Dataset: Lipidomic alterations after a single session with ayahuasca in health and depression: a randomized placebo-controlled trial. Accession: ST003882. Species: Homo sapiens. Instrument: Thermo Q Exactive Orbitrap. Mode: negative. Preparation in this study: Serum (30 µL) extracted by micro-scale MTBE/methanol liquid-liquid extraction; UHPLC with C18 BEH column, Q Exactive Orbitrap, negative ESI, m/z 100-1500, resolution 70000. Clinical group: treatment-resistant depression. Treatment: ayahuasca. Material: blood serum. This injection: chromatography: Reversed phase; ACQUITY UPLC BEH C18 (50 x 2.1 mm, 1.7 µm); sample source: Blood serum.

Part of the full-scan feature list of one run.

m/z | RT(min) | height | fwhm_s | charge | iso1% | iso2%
358.9459 | 8.69 | 1.8e5 | 15 | - | - | -
141.0616 | 8.69 | 1.6e5 | 71 | - | - | -
466.3373 | 8.70 | 3.9e5 | 30 | - | - | -
465.3612 | 8.70 | 3.6e5 | 60 | - | - | -
466.0433 | 8.70 | 2.0e5 | 15 | - | - | -
298.1565 | 8.70 | 1.9e5 | 37 | - | - | -
271.1192 | 8.72 | 2.6e5 | 9 | - | - | -
336.9099 | 8.72 | 2.4e5 | 17 | - | - | -
466.5775 | 8.72 | 2.2e5 | 25 | - | - | -
408.2866 | 8.72 | 1.8e5 | 25 | - | - | -
276.9431 | 8.72 | 1.4e5 | 25 | - | - | -
186.1136 | 8.72 | 1.0e5 | 9 | - | - | -
418.9136 | 8.73 | 1.9e5 | 8 | - | - | -
241.1446 | 8.73 | 1.9e5 | 8 | - | - | -
314.9806 | 8.73 | 1.8e5 | 7 | - | - | -
216.9175 | 8.73 | 1.6e5 | 31 | - | - | -
159.1026 | 8.73 | 1.5e5 | 21 | - | - | -
171.0664 | 8.73 | 1.4e5 | 7 | - | - | -
217.1081 | 8.73 | 1.3e5 | 11 | - | - | -
484.2647 | 8.74 | 3.9e5 | 20 | - | - | -
515.2812 | 8.74 | 3.9e5 | 10 | - | - | -
509.3529 | 8.74 | 3.8e5 | 20 | - | - | -
216.9915 | 8.74 | 3.5e5 | 7 | - | - | -
542.3007 | 8.74 | 3.1e5 | 12 | - | - | -
447.3344 | 8.74 | 3.0e5 | 12 | - | - | -
118.9695 | 8.74 | 2.8e5 | 12 | - | - | -
297.2800 | 8.74 | 2.7e5 | 46 | - | - | -
116.3283 | 8.74 | 2.7e5 | 63 | - | - | -
551.3433 | 8.74 | 2.7e5 | 10 | - | - | -
374.3012 | 8.74 | 2.7e5 | 4 | - | - | -
839.5746 | 8.74 | 2.6e5 | 18 | - | - | -
253.2174 | 8.74 | 2.5e5 | 62 | - | - | -
239.1289 | 8.74 | 2.4e5 | 16 | - | - | -
463.2935 | 8.74 | 2.3e5 | 35 | - | - | -
319.0339 | 8.74 | 2.2e5 | 7 | - | - | -
803.2630 | 8.74 | 2.1e5 | 7 | - | - | -
633.4944 | 8.74 | 2.1e5 | 12 | - | - | -
545.2281 | 8.74 | 2.0e5 | 9 | - | - | -
687.5421 | 8.74 | 2.0e5 | 16 | - | - | -
273.1344 | 8.74 | 1.9e5 | 10 | - | - | -
581.5160 | 8.74 | 1.9e5 | 12 | - | - | -
473.2828 | 8.74 | 1.6e5 | 4 | - | - | -
522.2381 | 8.74 | 1.5e5 | 6 | - | - | -
387.3295 | 8.74 | 1.4e5 | 25 | - | - | -
355.0107 | 8.75 | 4.2e5 | 5 | - | - | -
681.3019 | 8.75 | 2.8e5 | 12 | - | - | -
407.2929 | 8.75 | 2.5e5 | 4 | - | - | -
453.3938 | 8.75 | 1.8e5 | 4 | - | - | -
470.3109 | 8.75 | 1.8e5 | 7 | - | - | -
487.2095 | 8.75 | 1.7e5 | 7 | - | - | -
116.2039 | 8.75 | 1.7e5 | 55 | - | - | -
801.2628 | 8.75 | 1.7e5 | 7 | - | - | -
183.0330 | 8.75 | 1.5e5 | 7 | - | - | -
271.2283 | 8.75 | 1.5e5 | 28 | - | - | -
509.3340 | 8.75 | 1.4e5 | 20 | - | - | -
126.9050 | 8.75 | 1.4e5 | 6 | - | - | -
192.1394 | 8.75 | 1.1e5 | 7 | - | - | -
242.1761 | 8.76 | 3.0e5 | 12 | - | - | -
187.0976 | 8.76 | 2.1e5 | 35 | - | - | -
224.0234 | 8.76 | 2.0e5 | 14 | - | - | -
675.5416 | 8.76 | 1.9e5 | 12 | - | - | -
203.0291 | 8.76 | 1.6e5 | 11 | - | - | -
412.9512 | 8.76 | 1.3e5 | 4 | - | - | -
563.2746 | 8.78 | 3.4e5 | 16 | - | - | -
647.5118 | 8.78 | 2.4e5 | 14 | - | - | -
840.5764 | 8.78 | 2.1e5 | 17 | - | - | -
343.1759 | 8.78 | 2.0e5 | 27 | - | - | -
967.5525 | 8.78 | 1.9e5 | 3 | - | - | -
698.3291 | 8.78 | 1.6e5 | 10 | - | - | -
112.9824 | 8.78 | 1.5e5 | 9 | - | - | -
123.9020 | 8.78 | 1.4e5 | 12 | - | - | -
313.2386 | 8.78 | 1.1e5 | 6 | - | - | -
465.4307 | 8.79 | 3.7e5 | 35 | - | - | -
391.3156 | 8.79 | 3.1e5 | 25 | - | - | -
621.2621 | 8.79 | 2.1e5 | 58 | - | - | -
366.2704 | 8.79 | 1.6e5 | 19 | - | - | -
689.3653 | 8.79 | 1.4e5 | 5 | - | - | -
485.2145 | 8.79 | 1.3e5 | 6 | - | - | -
200.1736 | 8.79 | 1.2e5 | 5 | - | - | -
216.9918 | 8.80 | 3.3e5 | 5 | - | - | -
693.3016 | 8.80 | 2.2e5 | 35 | - | - | -
463.3285 | 8.80 | 1.9e5 | 17 | - | - | -
517.3014 | 8.80 | 1.9e5 | 15 | - | - | -
510.3542 | 8.80 | 1.9e5 | 6 | - | - | -
209.0044 | 8.80 | 1.8e5 | 35 | - | - | -
201.0769 | 8.80 | 1.4e5 | 23 | - | - | -
301.0106 | 8.80 | 1.4e5 | 9 | - | - | -
132.8679 | 8.81 | 2.6e5 | 8 | - | - | -
415.2331 | 8.81 | 1.5e5 | 9 | - | - | -
479.3057 | 8.81 | 1.5e5 | 13 | - | - | -
156.9441 | 8.81 | 1.5e5 | 12 | - | - | -
643.3560 | 8.81 | 1.3e5 | 10 | - | - | -
664.3217 | 8.81 | 1.3e5 | 5 | - | - | -
331.1767 | 8.81 | 1.3e5 | 6 | - | - | -
371.1704 | 8.81 | 1.1e5 | 4 | - | - | -
417.3408 | 8.83 | 3.0e5 | 48 | - | - | -
487.2898 | 8.83 | 2.7e5 | 45 | - | - | -
364.9855 | 8.83 | 1.5e5 | 11 | - | - | -
283.1917 | 8.83 | 1.4e5 | 13 | - | - | -
287.1504 | 8.83 | 1.2e5 | 4 | - | - | -
694.2479 | 8.84 | 2.6e5 | 41 | - | - | -
112.0015 | 8.84 | 1.9e5 | 15 | - | - | -
549.2944 | 8.84 | 1.5e5 | 8 | - | - | -
509.3158 | 8.84 | 1.3e5 | 8 | - | - | -
141.0920 | 8.84 | 1.3e5 | 5 | - | - | -
202.0295 | 8.85 | 3.0e5 | 7 | - | - | -
300.0809 | 8.85 | 1.8e5 | 15 | - | - | -
194.9885 | 8.85 | 1.7e5 | 7 | - | - | -
291.0078 | 8.85 | 1.5e5 | 12 | - | - | -
378.9845 | 8.85 | 1.3e5 | 5 | - | - | -
375.1663 | 8.85 | 1.1e5 | 18 | - | - | -
216.0046 | 8.85 | 1.1e5 | 5 | - | - | -
466.0344 | 8.85 | 1.0e5 | 8 | - | - | -
243.1603 | 8.86 | 1.7e5 | 18 | - | - | -
122.0329 | 8.86 | 1.2e5 | 7 | - | - | -
127.0401 | 8.87 | 1.9e5 | 11 | - | - | -
460.3306 | 8.87 | 1.5e5 | 14 | - | - | -
200.9450 | 8.87 | 1.4e5 | 14 | - | - | -
605.2508 | 8.89 | 2.1e5 | 12 | - | - | -
331.1397 | 8.89 | 2.0e5 | 12 | - | - | -
377.0035 | 8.89 | 1.8e5 | 39 | - | - | -
116.0800 | 8.89 | 1.7e5 | 18 | - | - | -
146.9629 | 8.89 | 1.5e5 | 12 | - | - | -
394.9811 | 8.89 | 1.4e5 | 6 | - | - | -
202.9969 | 8.89 | 1.2e5 | 12 | - | - | -
203.0296 | 8.90 | 2.1e5 | 15 | - | - | -
418.9139 | 8.90 | 1.9e5 | 4 | - | - | -
300.2629 | 8.90 | 1.6e5 | 20 | - | - | -
457.9983 | 8.90 | 1.5e5 | 4 | - | - | -
196.9942 | 8.90 | 1.5e5 | 9 | - | - | -
564.2774 | 8.90 | 1.4e5 | 7 | - | - | -
465.0483 | 8.91 | 3.0e5 | 23 | - | - | -
155.1077 | 8.91 | 1.6e5 | 5 | - | - | -
227.1290 | 8.91 | 1.2e5 | 14 | - | - | -
148.9701 | 8.91 | 1.0e5 | 7 | - | - | -
465.5690 | 8.92 | 4.1e5 | 8 | - | - | -
465.0324 | 8.92 | 3.5e5 | 12 | - | - | -
544.2318 | 8.92 | 2.7e5 | 30 | - | - | -
437.0255 | 8.92 | 1.8e5 | 15 | - | - | -
665.3170 | 8.92 | 1.7e5 | 17 | - | - | -
213.0154 | 8.92 | 1.4e5 | 5 | - | - | -
134.8652 | 8.92 | 1.2e5 | 4 | - | - | -
178.0954 | 8.92 | 9.6e4 | 7 | - | - | -
548.2976 | 8.93 | 2.3e5 | 12 | - | - | -
126.9051 | 8.93 | 1.7e5 | 6 | - | - | -
217.1081 | 8.93 | 1.5e5 | 17 | - | - | -
255.9486 | 8.95 | 1.8e5 | 10 | - | - | -
299.1864 | 8.95 | 1.2e5 | 14 | - | - | -
731.4768 | 8.96 | 2.4e5 | 20 | - | - | -
401.2187 | 8.96 | 1.9e5 | 28 | - | - | -
221.0668 | 8.96 | 1.7e5 | 6 | - | - | -
431.0302 | 8.96 | 1.5e5 | 12 | - | - | -
366.2706 | 8.96 | 1.5e5 | 10 | - | - | -
158.9889 | 8.96 | 1.4e5 | 7 | - | - | -
403.1965 | 8.96 | 1.2e5 | 7 | - | - | -
219.9994 | 8.96 | 9.1e4 | 7 | - | - | -
137.0275 | 8.97 | 3.9e5 | 20 | - | - | -
113.0608 | 8.97 | 1.4e5 | 12 | - | - | -
223.0280 | 8.97 | 1.3e5 | 10 | - | - | -
359.2080 | 8.97 | 1.3e5 | 4 | - | - | -
888.5682 | 8.98 | 2.8e5 | 7 | - | - | -
548.3144 | 8.98 | 2.6e5 | 47 | - | - | -
519.3491 | 8.98 | 2.4e5 | 25 | - | - | -
465.2440 | 8.98 | 2.1e5 | 6 | - | - | -
224.9930 | 8.98 | 1.9e5 | 19 | - | - | -
441.0179 | 8.98 | 1.7e5 | 14 | - | - | -
248.0799 | 8.98 | 1.5e5 | 11 | - | - | -
173.0820 | 8.98 | 1.5e5 | 4 | - | - | -
229.0447 | 8.99 | 1.7e5 | 27 | - | - | -
331.1765 | 8.99 | 1.5e5 | 3 | - | - | -
302.9992 | 9.01 | 2.0e5 | 28 | - | - | -
466.0438 | 9.01 | 2.0e5 | 17 | - | - | -
168.0303 | 9.01 | 1.4e5 | 9 | - | - | -
445.2678 | 9.02 | 3.0e5 | 5 | - | - | -
508.4808 | 9.02 | 2.3e5 | 17 | - | - | -
548.2587 | 9.02 | 1.8e5 | 17 | - | - | -
327.2539 | 9.02 | 1.5e5 | 10 | - | - | -
100.9336 | 9.02 | 1.1e5 | 9 | - | - | -
216.9938 | 9.03 | 3.7e5 | 10 | - | - | -
356.9650 | 9.03 | 2.3e5 | 20 | - | - | -
801.2632 | 9.03 | 1.9e5 | 16 | - | - | -
681.3024 | 9.03 | 1.4e5 | 12 | - | - | -
283.1554 | 9.03 | 1.2e5 | 9 | - | - | -
522.2386 | 9.04 | 2.0e5 | 25 | - | - | -
346.1777 | 9.04 | 1.8e5 | 4 | - | - | -
387.2031 | 9.04 | 1.4e5 | 12 | - | - | -
276.9426 | 9.04 | 1.2e5 | 4 | - | - | -
671.2963 | 9.06 | 2.8e5 | 7 | - | - | -
510.3538 | 9.06 | 1.9e5 | 14 | - | - | -
449.0995 | 9.06 | 1.4e5 | 4 | - | - | -
582.3771 | 9.07 | 2.7e5 | 12 | - | - | -
637.3058 | 9.07 | 2.5e5 | 22 | - | - | -
548.2983 | 9.07 | 2.0e5 | 6 | - | - | -
217.0881 | 9.07 | 1.7e5 | 68 | - | - | -
293.8914 | 9.07 | 1.5e5 | 10 | - | - | -
282.2524 | 9.07 | 1.5e5 | 17 | - | - | -
375.2029 | 9.07 | 1.4e5 | 9 | - | - | -
353.3421 | 9.07 | 1.2e5 | 10 | - | - | -
221.9992 | 9.07 | 1.2e5 | 12 | - | - | -
203.0296 | 9.08 | 2.6e5 | 6 | - | - | -
